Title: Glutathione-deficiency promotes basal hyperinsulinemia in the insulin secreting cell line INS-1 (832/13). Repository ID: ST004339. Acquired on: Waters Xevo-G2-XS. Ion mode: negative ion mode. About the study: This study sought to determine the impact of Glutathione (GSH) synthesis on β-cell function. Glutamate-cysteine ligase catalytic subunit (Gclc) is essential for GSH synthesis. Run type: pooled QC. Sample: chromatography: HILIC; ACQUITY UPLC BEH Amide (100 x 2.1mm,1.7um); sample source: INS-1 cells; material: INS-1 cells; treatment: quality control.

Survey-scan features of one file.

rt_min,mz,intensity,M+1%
0.41,333.135,1.0e4,-
0.41,350.123,6.8e3,-
0.41,539.268,6.4e3,-
0.41,969.563,4.9e4,55
0.41,761.423,2.9e4,43
0.41,263.133,2.2e4,-
0.41,443.235,1.4e4,-
0.41,573.209,1.4e4,43
0.41,442.224,1.3e4,-
0.41,962.586,1.0e4,-
0.41,215.129,1.0e4,-
0.41,171.138,7.5e3,-
0.42,435.208,9.7e4,27
0.42,453.287,5.0e4,23
0.42,541.268,4.5e4,29
0.42,555.286,3.7e4,32
0.42,223.100,2.2e4,-
0.42,558.260,1.6e4,-
0.42,328.989,1.2e4,-
0.42,747.405,6.7e3,-
0.42,425.469,6.0e4,-
0.42,449.186,8.3e3,-
0.42,182.009,8.2e3,-
0.42,162.901,6.5e3,-
0.43,479.282,2.9e4,34
0.43,419.065,1.7e4,-
0.43,835.472,1.2e4,-
0.43,314.974,1.1e4,-
0.43,229.017,1.0e4,-
0.43,237.090,9.9e3,-
0.43,523.310,7.8e3,-
0.43,212.493,7.6e3,-
0.43,487.268,7.4e3,-
0.43,366.142,7.2e3,-
0.43,263.129,4.5e4,-
0.43,126.904,4.1e4,-
0.43,195.069,4.0e4,-
0.43,497.314,3.1e4,25
0.43,905.506,1.7e4,-
0.43,821.459,8.6e3,-
0.43,424.177,7.7e3,-
0.43,537.265,6.9e3,40
0.43,493.255,6.3e3,-
0.44,407.187,9.1e4,20
0.44,701.390,4.6e4,38
0.44,597.393,2.2e4,-
0.44,181.054,1.4e4,-
0.44,625.422,1.1e4,-
0.44,495.337,9.0e3,28
0.44,410.161,8.9e3,-
0.44,445.245,6.9e3,-
0.44,213.962,8.5e4,-
0.44,393.171,7.2e4,16
0.44,328.823,6.0e4,-
0.44,346.039,2.8e4,-
0.44,541.338,2.3e4,29
0.44,431.227,2.3e4,29
0.44,1021.534,1.9e4,61
0.44,377.238,1.7e4,-
0.44,429.238,1.4e4,-
0.44,1035.553,1.2e4,-
0.44,501.312,1.2e4,-
0.44,359.147,1.1e4,-
0.45,329.704,9.3e4,-
0.45,329.822,6.3e4,-
0.45,349.205,5.0e4,13
0.45,403.196,4.6e4,-
0.45,249.148,4.3e4,-
0.45,1007.520,2.0e4,64
0.45,170.003,2.0e4,-
0.45,225.058,1.7e4,-
0.45,167.037,1.6e4,-
0.45,523.184,1.4e4,31
0.45,505.272,1.0e4,30
0.45,196.019,6.9e3,-
0.45,560.173,6.2e3,-
0.45,315.643,8.7e4,-
0.45,119.048,6.4e4,9
0.45,499.294,5.3e4,25
0.45,335.189,2.6e4,-
0.45,277.145,2.4e4,25
0.45,993.507,2.0e4,52
0.45,389.178,1.7e4,26
0.45,211.043,1.4e4,-
0.45,272.120,1.4e4,-
0.45,205.159,1.3e4,-
0.45,183.256,1.0e4,-
0.45,477.265,8.2e3,-
0.45,345.129,7.9e3,-
0.45,117.033,6.9e3,-
0.46,230.012,5.7e4,-
0.46,287.143,3.1e4,30
0.46,476.270,2.2e4,-
0.46,979.490,1.6e4,-
0.46,411.094,8.2e3,-
0.46,269.085,5.6e4,-
0.46,299.471,5.4e4,-
0.46,379.155,4.7e4,17
0.46,617.295,4.0e4,37
0.46,300.631,2.5e4,-
0.46,965.473,9.2e3,-
0.47,571.352,1.0e5,26
0.47,365.140,3.3e4,-
0.47,895.565,2.5e4,-
0.47,451.200,1.4e4,-
0.47,315.135,1.2e4,-
0.47,1189.763,9.4e4,80
0.47,255.068,5.5e4,-
0.47,867.528,4.9e4,50
0.47,281.141,4.1e4,-
0.47,543.318,3.4e4,27
0.47,1197.764,2.9e4,77
0.47,284.139,2.4e4,-
0.47,391.253,2.2e4,-
0.47,280.132,1.9e4,-
0.47,285.134,1.1e4,-
0.47,1171.745,8.5e3,-
0.47,549.280,7.0e3,-
0.47,209.027,6.3e3,-
0.47,865.517,6.1e3,-
0.48,564.345,9.5e4,32
0.48,1135.712,6.2e4,56
0.48,987.622,4.6e4,50
0.48,1133.694,4.6e4,74
0.48,363.220,4.1e4,-
0.48,843.530,3.8e4,46
0.48,985.607,3.3e4,59
0.48,543.056,3.1e4,30
0.48,641.091,3.0e4,35
0.48,839.501,2.9e4,42
0.48,961.607,2.9e4,56
0.48,869.545,2.6e4,57
0.48,841.515,2.5e4,50
0.48,911.570,1.7e4,63
0.48,112.984,1.4e4,-
0.48,967.583,1.2e4,-
0.48,557.107,1.1e4,-
0.48,951.580,1.0e4,-
0.48,853.520,7.9e3,-
0.48,935.568,7.4e3,-
0.48,983.588,7.4e3,66
0.48,1131.684,6.7e3,-
0.48,697.433,6.3e3,-
0.48,433.263,7.8e4,-
0.48,559.087,6.3e4,26
0.48,515.289,6.0e4,27
0.48,236.095,5.7e4,-
0.48,461.052,4.6e4,27
0.48,253.093,4.5e4,-
0.48,929.580,4.3e4,60
0.48,269.122,4.0e4,-
0.48,819.528,3.9e4,46
0.48,711.449,3.9e4,-
0.48,821.545,3.8e4,-
0.48,1149.692,2.9e4,72
0.48,641.317,2.7e4,38
0.48,459.325,2.5e4,-
0.48,788.975,2.3e4,-
0.48,619.056,1.5e4,-
0.48,409.310,1.5e4,-
0.48,817.520,1.4e4,44
0.48,242.012,1.1e4,-
0.48,881.516,9.7e3,-
0.48,823.550,6.5e3,-
0.49,601.361,1.0e5,27
0.49,793.515,1.0e5,40
0.49,335.188,9.5e4,17
0.49,241.054,5.5e4,-
0.49,615.376,5.1e4,39
0.49,264.067,5.1e4,-
0.49,94.979,3.5e4,-
0.49,548.064,3.4e4,-
0.49,859.536,3.3e4,55
0.49,274.126,3.2e4,-
0.49,587.344,2.6e4,32
0.49,379.052,2.6e4,-
0.49,791.496,2.3e4,49
0.49,228.983,2.2e4,-
0.49,449.293,2.1e4,29
0.49,477.082,2.0e4,-
0.49,669.346,1.6e4,42
0.49,469.037,1.4e4,-
0.49,569.243,1.2e4,-
0.49,413.220,8.9e3,-
0.49,858.521,7.5e3,-
0.49,614.301,6.9e3,-
0.49,1165.686,6.5e3,-
0.49,396.218,5.7e4,-
0.49,293.178,4.2e4,-
0.49,765.486,3.9e4,-
0.49,833.512,3.7e4,50
0.49,835.522,3.1e4,-
0.49,521.268,1.5e4,-
0.49,497.294,1.1e4,-
0.49,593.298,1.1e4,-
0.49,233.923,7.1e3,-
0.50,807.497,8.9e4,41
0.50,573.330,8.7e4,29
0.50,489.275,8.7e4,26
0.50,334.229,7.6e4,-
